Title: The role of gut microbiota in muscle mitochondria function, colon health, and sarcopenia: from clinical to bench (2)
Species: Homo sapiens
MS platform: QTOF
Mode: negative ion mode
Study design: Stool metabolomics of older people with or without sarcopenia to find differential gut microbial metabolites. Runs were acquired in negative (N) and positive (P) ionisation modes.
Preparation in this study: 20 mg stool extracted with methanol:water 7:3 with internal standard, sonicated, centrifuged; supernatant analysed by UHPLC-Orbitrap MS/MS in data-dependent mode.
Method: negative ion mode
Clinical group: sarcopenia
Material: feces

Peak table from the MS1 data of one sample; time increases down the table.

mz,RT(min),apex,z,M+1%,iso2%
216.135,0.73,5.4e2,-,-,-
180.087,0.73,5.3e2,-,-,-
307.150,0.73,5.2e2,-,-,-
232.900,0.74,1.3e3,-,-,-
245.042,0.74,9.9e2,-,-,-
217.030,0.75,1.7e3,-,-,-
193.035,0.75,1.6e3,-,-,-
155.002,0.75,1.1e3,-,-,-
246.918,0.75,9.8e2,-,-,-
170.902,0.75,9.1e2,-,-,-
175.072,0.75,8.6e2,-,-,-
232.093,0.75,4.1e2,-,-,-
176.981,0.75,1.6e3,-,-,-
325.161,0.75,1.3e3,-,-,-
191.056,0.75,1.3e3,-,-,-
80.965,0.75,1.2e3,-,-,-
94.981,0.75,1.1e3,-,-,-
539.138,0.75,9.8e2,-,-,-
310.114,0.75,7.4e2,-,-,-
185.021,0.75,6.8e2,-,-,-
119.057,0.75,5.8e2,-,-,-
124.007,0.75,4.4e2,-,-,-
207.051,0.75,4.3e2,-,-,-
176.056,0.75,3.9e2,-,-,-
129.020,0.75,3.7e2,-,-,-
132.947,0.76,9.8e2,-,-,-
168.028,0.76,6.0e2,-,-,-
277.032,0.76,3.6e2,-,-,-
326.012,0.76,3.3e2,-,-,-
281.978,0.77,1.4e3,-,-,-
218.040,0.77,9.7e2,-,-,-
228.033,0.77,9.1e2,-,-,-
283.028,0.77,5.8e2,-,-,-
344.894,0.77,4.2e2,-,-,-
299.003,0.78,1.7e3,-,-,-
352.944,0.78,1.6e3,-,-,-
186.017,0.78,1.2e3,-,-,-
254.967,0.78,1.1e3,-,-,-
494.957,0.78,1.1e3,-,-,-
396.979,0.78,1.1e3,-,-,-
